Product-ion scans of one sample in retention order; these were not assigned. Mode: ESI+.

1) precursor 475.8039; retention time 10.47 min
mz = [475.8021, 472.7831, 468.5117, 467.2920, 464.7961, 459.2762, 438.2305, 420.2314, 417.7621, 411.7324, 411.2291, 409.2528, 408.7478, 327.1980, 326.9874, 326.2052, 303.2375, 298.1677, 289.6814, 278.2225, 262.9117, 254.1344, 235.1588, 233.1830, 233.1524, 221.1362, 220.9815, 188.1020, 178.1138, 166.0871, 155.0967, 140.0707, 89.0595, 87.0408, 80.0534, 77.0403]
i = [68, 21, 21, 100, 24, 70, 18, 18, 22, 53, 25, 37, 18, 19, 20, 27, 20, 40, 18, 23, 23, 23, 22, 20, 20, 26, 21, 40, 18, 18, 20, 18, 21, 27, 19, 23]

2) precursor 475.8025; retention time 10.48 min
mz = [475.8046, 472.9366, 467.2907, 464.7527, 460.2785, 459.2849, 456.1851, 411.2841, 411.2239, 408.7459, 363.1772, 360.2123, 353.2169, 349.1855, 348.2286, 345.7557, 305.1486, 296.2118, 277.2184, 274.1788, 265.1628, 234.1974, 233.1878, 232.1296, 211.1319, 209.1192, 188.1015, 177.1090, 166.0904, 165.0876, 163.1059, 155.0998, 147.0779, 133.0851, 89.0616, 89.0464]
i = [55, 30, 50, 27, 50, 84, 24, 26, 100, 47, 53, 25, 34, 24, 74, 37, 24, 42, 64, 60, 32, 34, 30, 50, 27, 27, 27, 62, 94, 48, 26, 53, 50, 79, 68, 25]

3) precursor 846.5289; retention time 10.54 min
mz = [846.5225, 843.5861, 842.5950, 842.5453, 810.2252, 809.0021, 807.9974, 807.5632, 755.5712, 713.4384, 675.9803, 636.9869, 623.9308, 610.3846, 567.8447, 563.9651, 551.3052, 539.3775, 420.2394, 419.2128, 391.9317, 347.1683, 339.9395, 299.9336, 267.9202, 263.9451, 259.9370, 245.9358, 245.1417, 243.1176, 239.0278, 237.9649, 182.9666, 173.0095, 90.0643, 89.0615]
i = [100, 12, 8, 8, 8, 10, 49, 5, 5, 5, 7, 4, 5, 5, 4, 4, 8, 4, 6, 9, 5, 4, 4, 6, 4, 4, 4, 4, 4, 6, 4, 5, 4, 4, 4, 4]

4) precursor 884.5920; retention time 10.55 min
mz = [884.5975, 882.5510, 880.5736, 868.5640, 867.5710, 843.9844, 824.9568, 803.0497, 762.5168, 755.4422, 749.7840, 658.3948, 656.7899, 528.8100, 513.8604, 461.0240, 441.3178, 397.8028, 380.8267, 278.2185, 277.2131, 275.2598, 264.0703, 260.2133, 235.1340, 233.1920, 219.1021, 216.0968, 177.1151, 165.0851, 150.0625, 149.0981, 135.0814, 133.0858, 129.0642, 89.0596]
i = [100, 2, 4, 6, 12, 7, 2, 2, 2, 2, 2, 2, 2, 2, 3, 3, 2, 2, 2, 6, 5, 3, 3, 6, 3, 7, 3, 3, 4, 2, 2, 2, 3, 13, 3, 10]

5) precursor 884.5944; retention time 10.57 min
mz = [884.5911, 882.6510, 868.5697, 868.5293, 867.5518, 844.9681, 844.0010, 843.9703, 835.3119, 823.4667, 812.6695, 757.4858, 757.4470, 711.9653, 671.7817, 595.2274, 588.5507, 483.2853, 400.8239, 358.8028, 355.8016, 329.9171, 277.2161, 265.1703, 246.1031, 234.1983, 233.1882, 190.0951, 177.1178, 167.1056, 163.1085, 150.1326, 147.0809, 133.0822, 113.0568, 89.0598]
i = [100, 3, 3, 4, 8, 4, 3, 3, 5, 4, 3, 3, 4, 3, 3, 3, 3, 3, 3, 3, 3, 3, 28, 3, 4, 3, 18, 4, 4, 4, 3, 3, 5, 15, 3, 7]

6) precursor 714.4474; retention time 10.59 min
mz = [714.4494, 712.7313, 712.5117, 712.4019, 711.6138, 711.4985, 710.5001, 694.4665, 641.3444, 632.3824, 621.8024, 524.9397, 463.2560, 447.2528, 435.2157, 419.2186, 391.1963, 385.2309, 375.2009, 347.1628, 316.1828, 315.2024, 287.1462, 227.1156, 218.0763, 199.0947, 171.0615]
i = [100, 1, 2, 1, 1, 5, 3, 2, 4, 1, 1, 2, 3, 2, 1, 1, 2, 1, 2, 3, 1, 1, 2, 2, 2, 2, 2]

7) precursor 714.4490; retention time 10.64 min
mz = [714.4486, 711.5155, 710.4946, 641.3553, 575.6225, 507.2792, 497.0308, 479.2363, 464.2520, 419.2162, 391.1951, 375.1959, 309.8456, 285.1803, 246.1113, 233.1874, 215.0874, 201.0921, 199.1039, 188.0645, 179.1148, 177.1087, 155.0657, 127.0353]
i = [100, 3, 2, 2, 2, 1, 1, 2, 2, 2, 2, 2, 2, 1, 2, 2, 2, 1, 2, 2, 2, 1, 2, 2]

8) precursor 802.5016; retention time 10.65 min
mz = [802.4992, 800.8775, 800.5527, 799.5754, 799.0804, 798.5365, 790.6581, 729.4353, 670.4255, 595.7916, 568.2913, 551.3148, 549.2590, 523.2819, 523.2529, 463.2425, 452.9044, 435.2198, 394.1771, 391.1972, 379.1767, 377.1895, 375.2033, 359.8415, 351.0203, 331.1729, 301.2232, 234.1984, 229.1501, 227.1195, 206.9964, 199.0942, 174.0565, 171.0533, 131.0882, 121.0543]
i = [100, 3, 2, 3, 3, 9, 2, 2, 2, 2, 3, 8, 3, 3, 3, 3, 2, 5, 2, 8, 2, 2, 8, 2, 2, 3, 3, 2, 3, 2, 3, 4, 3, 2, 3, 2]

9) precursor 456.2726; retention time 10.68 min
mz = [456.2694, 454.2996, 453.7841, 451.2160, 445.2760, 445.2000, 443.6963, 423.2812, 390.7242, 389.7168, 389.2254, 326.2086, 304.1914, 298.1721, 297.1815, 210.1139, 199.1079, 191.0789, 188.0935, 177.1098, 175.1033, 166.0882, 155.0882, 150.0636, 144.0774, 89.0601, 82.9450, 80.9507]
i = [100, 6, 19, 5, 5, 5, 5, 6, 6, 16, 12, 5, 11, 5, 7, 22, 5, 5, 7, 5, 6, 8, 5, 6, 7, 8, 6, 5]

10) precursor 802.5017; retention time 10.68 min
mz = [802.5025, 800.9933, 799.5429, 799.0851, 798.5525, 782.5286, 781.5194, 729.4132, 714.1892, 708.1682, 669.4324, 567.3631, 554.7084, 552.3079, 551.3015, 507.2838, 481.7134, 479.2472, 463.2568, 375.2016, 331.1629, 317.1585, 287.1375, 276.9148, 259.1272, 247.0413, 246.1181, 218.0696, 215.0907, 214.1110, 173.0394, 166.0902, 156.9451, 133.0853, 90.0635, 87.0457]
i = [100, 2, 3, 2, 12, 2, 3, 3, 2, 2, 3, 2, 2, 2, 5, 2, 2, 2, 5, 4, 2, 2, 4, 2, 2, 2, 2, 2, 4, 2, 2, 2, 2, 2, 2, 2]

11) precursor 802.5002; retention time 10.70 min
mz = [802.5013, 799.5392, 798.5450, 793.0769, 789.5215, 781.5213, 758.6923, 730.4030, 729.4065, 704.6658, 690.9146, 651.4540, 641.0635, 582.3849, 568.3056, 551.2988, 546.7672, 491.1367, 479.2487, 463.2479, 419.2199, 406.9672, 404.2381, 375.1975, 359.2110, 323.1472, 278.2183, 271.1543, 261.1329, 260.8114, 243.1136, 233.0896, 177.1120, 171.0632, 169.0803, 121.0732]
i = [100, 4, 12, 2, 2, 2, 2, 2, 3, 2, 2, 2, 2, 2, 2, 2, 2, 2, 2, 3, 2, 2, 2, 2, 2, 2, 2, 2, 2, 2, 2, 2, 2, 5, 5, 2]

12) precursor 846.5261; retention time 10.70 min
mz = [846.5283, 844.5927, 844.4294, 843.5919, 842.8172, 842.5723, 807.9952, 807.3479, 776.8895, 773.4344, 757.2294, 743.0791, 716.5866, 640.3735, 639.3498, 635.9849, 611.3255, 581.3809, 554.2786, 492.7445, 395.8681, 328.9711, 287.1462, 279.1555, 277.2188, 260.9736, 256.9444, 250.9130, 247.9305, 245.9348, 243.9396, 243.1174, 234.1886, 216.0947, 88.0473, 81.0329]
i = [100, 7, 4, 16, 4, 17, 73, 3, 4, 5, 4, 4, 4, 3, 4, 3, 4, 4, 3, 3, 4, 4, 5, 4, 3, 3, 4, 4, 4, 7, 5, 5, 10, 6, 3, 4]

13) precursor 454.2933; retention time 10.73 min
mz = [454.2947, 452.3007, 451.2917, 445.7804, 445.2750, 431.2553, 407.1951, 393.0619, 389.2166, 361.2379, 344.2675, 304.6821, 290.1661, 283.1899, 282.1814, 277.2107, 277.0736, 254.1515, 233.1878, 232.1167, 226.8509, 226.1155, 210.1030, 209.1165, 191.1152, 188.1022, 177.1088, 166.0894, 165.0942, 162.0503, 153.0815, 146.0963, 133.0817, 124.0776, 121.0641, 89.0562]
i = [44, 80, 84, 57, 100, 29, 26, 24, 62, 34, 25, 23, 34, 24, 54, 28, 40, 46, 41, 25, 31, 38, 24, 23, 30, 26, 44, 59, 39, 30, 24, 26, 45, 29, 69, 53]

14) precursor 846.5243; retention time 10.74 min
mz = [846.5279, 844.6650, 844.5052, 843.7928, 843.5740, 842.5927, 809.0138, 808.0042, 774.5293, 773.4285, 713.4539, 655.9774, 611.2609, 523.2683, 507.2636, 500.9394, 482.9828, 478.7597, 471.9515, 463.2583, 437.8073, 431.9397, 405.1294, 369.1991, 294.9807, 280.2199, 278.2220, 271.1468, 267.1785, 266.0186, 258.0697, 245.9423, 243.1156, 232.0900, 216.0976, 199.0955]
i = [100, 3, 3, 3, 4, 7, 6, 36, 5, 4, 5, 3, 3, 4, 4, 3, 3, 3, 3, 3, 4, 3, 3, 3, 3, 3, 3, 6, 3, 3, 3, 4, 8, 3, 3, 3]

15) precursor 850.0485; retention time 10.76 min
mz = [850.0545, 848.5464, 847.5248, 846.5279, 846.3954, 845.5226, 830.2696, 811.8188, 807.9988, 713.4391, 693.9929, 680.9531, 675.9816, 669.4373, 611.3463, 605.9833, 585.8211, 563.7442, 543.9511, 496.7617, 459.7824, 451.9565, 421.1405, 403.9603, 300.8293, 297.9268, 291.1357, 269.9351, 264.9277, 245.9373, 243.9380, 243.1224, 233.1891, 212.9143, 175.9875, 128.9518]
i = [17, 11, 19, 100, 3, 19, 3, 4, 69, 13, 7, 3, 6, 5, 5, 5, 3, 3, 4, 4, 3, 13, 4, 4, 4, 4, 3, 3, 3, 12, 3, 4, 4, 3, 6, 4]

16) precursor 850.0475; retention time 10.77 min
mz = [850.0513, 848.5253, 848.4476, 847.5267, 847.4619, 846.5306, 845.5402, 845.5287, 809.9781, 808.9999, 808.9445, 807.9967, 713.4468, 694.0182, 675.9889, 635.9846, 563.9670, 513.7215, 431.9775, 359.9574, 348.1707, 339.9334, 319.9272, 317.9354, 273.1330, 248.9299, 248.9072, 247.9381, 247.0041, 243.1116, 226.9797, 213.1104, 199.0989, 176.0698, 153.0018, 121.0641]
i = [8, 17, 5, 30, 6, 100, 21, 18, 6, 11, 6, 54, 11, 4, 9, 4, 6, 5, 5, 5, 4, 6, 5, 6, 4, 5, 4, 4, 4, 4, 4, 4, 6, 4, 4, 4]

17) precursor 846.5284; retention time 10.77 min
mz = [846.5258, 844.6081, 843.5736, 842.5712, 842.5164, 826.5668, 809.0059, 808.0131, 779.5046, 773.4181, 713.4468, 552.3100, 551.2973, 514.7423, 479.2408, 467.9577, 435.2182, 419.2621, 419.2245, 375.2026, 346.9753, 326.9714, 290.1238, 264.8962, 246.1071, 245.9398, 243.9395, 232.0889, 228.1612, 215.0896, 213.1119, 202.0784, 199.0740, 184.9771, 178.1117, 127.0394]
i = [100, 3, 7, 20, 3, 3, 8, 27, 3, 4, 3, 3, 2, 4, 4, 3, 5, 2, 2, 3, 3, 3, 2, 2, 5, 8, 2, 4, 4, 3, 3, 4, 3, 3, 4, 5]

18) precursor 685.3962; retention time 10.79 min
mz = [685.3975, 683.7211, 683.4001, 669.2877, 644.5950, 625.3499, 623.5494, 621.4325, 606.6860, 598.3338, 597.9490, 548.0515, 515.2521, 491.2405, 489.0535, 460.8469, 417.7616, 406.2593, 365.9849, 361.0407, 353.9109, 353.2815, 318.2127, 298.9768, 291.0483, 236.9796, 235.1373, 233.1869, 204.0600, 164.9199, 117.0904, 90.9759]
i = [100, 7, 27, 8, 8, 6, 10, 7, 7, 6, 15, 12, 7, 7, 7, 5, 6, 7, 13, 7, 5, 7, 6, 9, 5, 10, 7, 4, 6, 7, 6, 7]

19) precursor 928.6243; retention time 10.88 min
mz = [928.6255, 925.0613, 924.9797, 924.0222, 911.6157, 911.5655, 880.2911, 801.5054, 758.4733, 757.4539, 680.6177, 679.9857, 670.4164, 614.0098, 574.7230, 520.9662, 479.2853, 365.1166, 361.2374, 297.9489, 277.2083, 259.2008, 259.1804, 257.1555, 252.8764, 250.9186, 240.9453, 233.1943, 198.0842, 166.0205, 133.0998, 133.0817, 122.0640, 111.0175, 89.0577, 87.0480]
i = [100, 6, 8, 17, 10, 13, 7, 8, 6, 14, 8, 6, 10, 8, 7, 8, 7, 6, 6, 6, 8, 6, 8, 7, 8, 6, 9, 17, 8, 7, 10, 7, 7, 7, 11, 7]

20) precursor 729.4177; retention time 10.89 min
mz = [729.4241, 727.4151, 727.3551, 726.3398, 669.4135, 665.5705, 655.3215, 623.9285, 592.7398, 587.8427, 580.3486, 575.3213, 560.9664, 544.6298, 520.3346, 498.6650, 460.9981, 405.1746, 362.7399, 324.2122, 315.1135, 308.8872, 295.1596, 287.7977, 283.2648, 277.0818, 277.0179, 265.1848, 227.0755, 215.1443, 150.0715, 147.0815, 147.0521, 117.0897]
i = [100, 17, 6, 6, 14, 6, 5, 5, 4, 6, 7, 6, 4, 5, 5, 5, 7, 4, 7, 8, 5, 8, 7, 4, 5, 9, 5, 5, 5, 9, 7, 9, 5, 5]

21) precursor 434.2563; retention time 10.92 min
mz = [434.2559, 432.7090, 432.2811, 432.2485, 431.7443, 431.2510, 428.3956, 418.2383, 415.2587, 411.2990, 409.1613, 397.2428, 391.1923, 390.8293, 383.9753, 374.2492, 367.7015, 304.1980, 300.9145, 293.1672, 259.2186, 243.1176, 238.9023, 216.1436, 204.1004, 189.0048, 187.0745, 184.8862, 174.9048, 165.0908, 162.9946, 155.0160, 145.0204, 133.0817]
i = [100, 5, 5, 4, 13, 13, 4, 4, 15, 6, 6, 5, 6, 5, 6, 4, 7, 5, 5, 6, 5, 5, 4, 9, 8, 6, 5, 8, 5, 6, 7, 7, 5, 14]

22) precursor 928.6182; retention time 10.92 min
mz = [928.6270, 925.0302, 924.0318, 912.5934, 880.1863, 837.6934, 833.4391, 757.4746, 713.4366, 712.4346, 688.2162, 581.3721, 528.7328, 522.8091, 510.8487, 500.8151, 465.8035, 455.7223, 433.9721, 432.9641, 278.2206, 277.2165, 255.0499, 251.8718, 247.9373, 233.1825, 207.1354, 201.0005, 194.1162, 177.1123, 166.0258, 147.0968, 133.0820, 119.0863, 90.0780, 87.0437]
i = [100, 11, 27, 6, 5, 6, 5, 9, 5, 5, 5, 5, 5, 5, 5, 5, 5, 5, 5, 5, 6, 20, 5, 6, 7, 13, 4, 4, 5, 7, 5, 5, 7, 6, 8, 5]

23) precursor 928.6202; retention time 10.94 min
mz = [928.6152, 925.5580, 925.0140, 924.0027, 912.5970, 911.5905, 883.4573, 829.2860, 792.0016, 733.9161, 625.9890, 567.9607, 553.7938, 532.1625, 459.1359, 451.8390, 395.1201, 385.2268, 321.9201, 277.2123, 277.0678, 269.0877, 248.9151, 247.2069, 245.9240, 233.1955, 203.1363, 182.9624, 165.0933, 163.1106, 150.0677, 149.0958, 147.0842, 133.0867, 119.0819, 105.0426]
i = [100, 8, 10, 11, 15, 11, 8, 17, 8, 13, 10, 8, 8, 8, 8, 12, 11, 8, 7, 26, 7, 8, 10, 8, 8, 16, 7, 10, 13, 15, 13, 10, 12, 19, 10, 9]

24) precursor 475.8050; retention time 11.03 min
mz = [473.3178, 468.4934, 468.2912, 467.8088, 467.3033, 465.3125, 464.8140, 459.2784, 429.3191, 428.3206, 411.7136, 411.2346, 409.2456, 408.7556, 406.2211, 353.2391, 348.2398, 331.2019, 326.2071, 307.1510, 243.1491, 233.1911, 210.1159, 199.1263, 188.1004, 177.1019, 165.0913, 163.0713, 149.0973, 147.0795, 133.0813, 133.0542, 113.1329, 107.0682, 89.0584, 87.0425]
i = [68, 28, 36, 62, 53, 28, 38, 48, 50, 32, 34, 58, 31, 32, 29, 32, 38, 59, 100, 36, 37, 53, 31, 40, 28, 40, 36, 27, 50, 42, 96, 32, 41, 27, 57, 44]

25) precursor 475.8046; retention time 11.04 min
mz = [467.2993, 465.3147, 464.8506, 464.8132, 464.7797, 460.2758, 459.2797, 411.7231, 411.2256, 409.2407, 409.1784, 408.7586, 408.7263, 370.2303, 367.7547, 361.2286, 321.2373, 309.1814, 304.2043, 303.2399, 292.1545, 282.1815, 277.2105, 254.1382, 188.1005, 184.8412, 177.1171, 166.0915, 144.0761, 133.0849, 131.0672, 121.0709, 119.0843, 89.0604, 89.0464, 80.0546]
i = [23, 22, 19, 20, 21, 22, 77, 25, 21, 19, 20, 37, 19, 22, 21, 27, 19, 21, 33, 18, 21, 36, 25, 40, 28, 21, 74, 27, 19, 49, 21, 29, 18, 100, 30, 25]

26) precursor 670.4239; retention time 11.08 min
mz = [670.4213, 668.4086, 667.4681, 463.2539, 435.2126, 419.2242, 391.1931, 364.1710, 331.1715, 287.1417, 259.1122, 246.1011, 243.1292, 218.0726, 216.0979, 215.0889, 155.0625, 89.0595]
i = [100, 1, 7, 2, 2, 2, 4, 1, 2, 2, 3, 1, 2, 1, 2, 2, 2, 3]

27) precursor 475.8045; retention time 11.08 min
mz = [475.7999, 474.2917, 468.2867, 467.2927, 464.8061, 459.2830, 456.2964, 451.2312, 428.3003, 411.7304, 411.2252, 409.2441, 361.2029, 359.2050, 336.1707, 326.2081, 315.2155, 304.1971, 277.2132, 276.1574, 233.2031, 226.1211, 224.0420, 177.1066, 166.0857, 165.0909, 151.0673, 144.0779, 133.0849, 121.0631, 119.0929, 113.1303, 107.0730, 89.0585, 87.0436]
i = [37, 42, 31, 94, 70, 81, 31, 31, 28, 67, 48, 58, 28, 42, 28, 30, 37, 65, 44, 43, 75, 28, 33, 72, 37, 29, 42, 31, 85, 80, 33, 34, 34, 100, 55]

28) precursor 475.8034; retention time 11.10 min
mz = [474.2928, 473.3313, 467.3179, 464.8161, 459.2892, 456.3054, 451.2202, 411.2254, 407.2131, 326.2075, 316.1812, 296.1923, 282.1671, 277.2177, 260.0928, 245.1168, 235.1840, 232.1299, 230.1509, 225.0447, 222.1455, 221.1419, 210.1106, 209.1161, 206.9476, 199.1226, 177.1125, 166.0896, 165.0938, 155.0723, 133.0897, 124.0829, 121.0607, 107.0687, 89.0582, 87.0452]
i = [30, 31, 32, 41, 100, 30, 62, 30, 39, 37, 29, 29, 31, 75, 28, 28, 34, 34, 28, 31, 30, 28, 37, 38, 30, 29, 62, 45, 41, 37, 39, 31, 40, 32, 53, 33]

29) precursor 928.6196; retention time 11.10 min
mz = [928.6237, 925.0104, 924.0701, 924.0257, 923.9703, 911.5139, 902.2195, 889.5305, 806.0208, 758.4815, 725.5748, 713.4408, 690.2944, 683.3880, 653.3588, 627.9673, 599.8708, 512.6735, 376.9354, 333.0701, 331.1535, 277.2154, 276.9130, 265.1633, 227.1327, 215.9111, 209.1125, 184.8885, 177.1092, 147.0800, 133.0864, 120.0846, 116.0580, 115.0542, 89.0577, 87.0441]
i = [100, 17, 14, 15, 9, 6, 5, 6, 6, 5, 6, 7, 5, 5, 7, 6, 5, 7, 5, 8, 8, 7, 5, 6, 6, 6, 6, 5, 10, 8, 11, 8, 8, 6, 12, 9]

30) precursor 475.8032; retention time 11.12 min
mz = [467.7906, 467.2938, 464.8384, 460.2773, 452.2520, 412.2436, 411.2359, 409.2505, 407.2032, 400.7352, 394.7787, 363.1750, 347.0124, 277.2171, 267.2071, 266.1639, 254.1389, 248.1287, 243.1474, 240.1514, 222.1586, 221.1366, 209.8412, 199.0948, 188.0990, 177.1094, 146.0884, 133.0890, 127.0764, 121.0623, 120.0957, 90.9806, 89.0615, 87.0455]
i = [54, 58, 38, 45, 38, 31, 58, 42, 32, 40, 34, 42, 35, 64, 35, 32, 40, 58, 45, 32, 42, 64, 33, 31, 100, 72, 38, 65, 32, 65, 34, 34, 34, 32]

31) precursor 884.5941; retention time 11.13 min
mz = [884.5941, 882.3931, 877.5076, 868.5728, 867.5859, 867.5475, 844.9739, 843.9669, 655.3455, 485.3112, 435.2258, 414.7979, 321.2328, 278.2140, 277.2121, 271.1588, 261.2305, 250.1475, 234.1941, 233.1871, 221.1436, 220.1163, 219.1149, 199.0978, 177.1093, 167.1092, 150.0665, 149.0930, 147.0833, 133.0963, 121.0493, 116.0574, 91.0770, 90.0582, 89.0622, 87.0455]
i = [100, 3, 3, 9, 6, 5, 4, 6, 3, 3, 3, 3, 5, 5, 15, 3, 3, 3, 7, 17, 4, 4, 3, 3, 7, 3, 3, 4, 5, 3, 4, 3, 3, 3, 18, 5]

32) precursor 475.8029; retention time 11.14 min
mz = [475.8065, 473.3450, 473.2908, 467.7979, 467.2852, 459.2798, 428.3070, 412.7243, 412.2402, 411.7173, 411.2238, 408.7520, 386.8817, 354.2149, 330.8194, 326.2121, 305.1620, 283.0531, 278.2108, 268.9607, 253.1391, 232.1304, 221.1232, 210.1145, 209.1406, 188.1022, 177.1164, 166.0865, 155.0992, 155.0684, 153.0722, 150.0646, 133.0841, 121.0629, 89.0588, 80.0562]
i = [24, 23, 20, 54, 59, 87, 20, 22, 36, 26, 100, 36, 22, 23, 20, 25, 26, 22, 34, 22, 30, 20, 19, 22, 24, 27, 22, 23, 23, 37, 19, 19, 70, 38, 56, 25]

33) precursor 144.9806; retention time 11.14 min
mz = [144.9794, 131.9601, 123.9602, 121.9639, 121.9203, 98.9480]
i = [54, 12, 10, 100, 5, 4]

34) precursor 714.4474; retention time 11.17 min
mz = [714.4475, 712.4963, 711.4989, 710.4996, 647.4313, 479.2558, 463.2673, 435.2268, 332.1769, 312.2941, 287.1451, 277.2289, 276.1175, 271.1438, 260.1227, 234.1939, 216.1113, 215.0853, 199.0923, 188.0695, 179.1145, 171.0610]
i = [100, 1, 5, 7, 1, 2, 2, 2, 1, 2, 3, 1, 2, 1, 1, 1, 1, 2, 5, 1, 1, 3]

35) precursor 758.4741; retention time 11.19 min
mz = [758.4736, 756.4730, 755.5366, 754.5302, 737.4949, 523.2737, 507.2751, 503.7122, 479.2416, 463.2460, 452.1689, 435.2101, 420.2220, 419.2234, 391.1876, 375.1982, 331.1509, 287.1792, 287.1411, 271.1495, 246.1041, 243.1151, 234.1914, 233.1887, 232.0898, 215.0883, 202.0874, 199.0955, 178.1076, 155.0655, 134.0790, 127.0349, 89.0555]
i = [100, 2, 2, 5, 2, 3, 4, 1, 1, 1, 1, 1, 2, 3, 2, 3, 2, 1, 2, 2, 1, 2, 2, 2, 2, 2, 1, 2, 1, 4, 1, 2, 2]

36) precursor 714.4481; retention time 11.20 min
mz = [714.4496, 711.9349, 711.4974, 710.4873, 694.4584, 641.3466, 479.2580, 463.2524, 375.1925, 331.1668, 311.2932, 287.1428, 271.1478, 243.1177, 234.1863, 201.0655, 172.0707, 171.0647, 162.9002, 127.0366]
i = [100, 1, 3, 2, 2, 1, 2, 2, 2, 2, 2, 4, 2, 1, 2, 1, 1, 2, 1, 2]

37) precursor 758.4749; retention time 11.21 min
mz = [758.4747, 755.5192, 754.5213, 749.7736, 745.4177, 738.4976, 737.4874, 685.3873, 523.2697, 507.2744, 419.2130, 391.1957, 277.2246, 271.1503, 215.0882, 200.0974, 188.0624, 185.0822, 133.0762, 89.0613]
i = [100, 3, 5, 1, 1, 1, 2, 2, 3, 3, 3, 2, 2, 1, 3, 2, 2, 2, 1, 2]

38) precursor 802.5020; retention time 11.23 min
mz = [802.5007, 800.5786, 800.1615, 799.5522, 799.3534, 798.5730, 796.3690, 782.5375, 781.5438, 729.4113, 567.0596, 479.2542, 435.2158, 420.2235, 417.3112, 405.3209, 392.1958, 375.2011, 332.1948, 314.8467, 301.1624, 288.9000, 288.1543, 287.1421, 278.2192, 268.1829, 257.1372, 235.1965, 199.0922, 192.1416, 188.0610, 184.8908, 162.9065, 131.0700, 122.0682, 89.0598]
i = [100, 1, 1, 4, 2, 4, 1, 2, 1, 2, 1, 3, 3, 1, 1, 1, 2, 5, 2, 1, 3, 1, 2, 3, 2, 1, 1, 1, 2, 1, 2, 2, 3, 1, 1, 2]

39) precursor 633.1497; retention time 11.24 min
mz = [633.1475, 630.4318, 613.3642, 493.2955, 448.1085, 447.1303, 375.0939, 373.0963, 372.0967, 371.0957, 361.0267, 359.2300, 358.0656, 357.0700, 356.0663, 355.0843, 338.8565, 302.0532, 301.0593, 300.0663, 299.0688, 298.0487, 287.0376, 287.0115, 285.0163, 264.0848, 228.0271, 227.0412, 226.0646, 225.0452, 224.0628, 223.0597, 167.0555, 95.0832, 91.0578, 89.0621]
i = [100, 3, 3, 3, 7, 12, 3, 34, 5, 5, 4, 3, 9, 11, 5, 6, 3, 6, 13, 5, 9, 3, 3, 4, 5, 3, 3, 4, 4, 11, 5, 8, 4, 3, 6, 6]

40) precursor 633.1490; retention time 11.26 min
mz = [633.1509, 464.0655, 449.1181, 448.1234, 447.1331, 446.1659, 445.1119, 432.0916, 409.2590, 374.0944, 373.0972, 372.3074, 372.1020, 371.1057, 361.0236, 359.0276, 358.0974, 357.0668, 356.0742, 300.0645, 299.0685, 298.0757, 287.0105, 286.0154, 282.0614, 254.1483, 232.1286, 227.0381, 226.0420, 225.0379, 223.0627, 218.2065, 207.0184, 140.0649, 103.0365, 82.9466]
i = [100, 3, 4, 7, 5, 3, 3, 3, 3, 5, 9, 3, 12, 18, 3, 3, 4, 5, 5, 4, 3, 3, 7, 5, 4, 3, 3, 4, 6, 4, 12, 3, 3, 3, 3, 3]

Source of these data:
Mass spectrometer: maXis 4G
Run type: blank
Title: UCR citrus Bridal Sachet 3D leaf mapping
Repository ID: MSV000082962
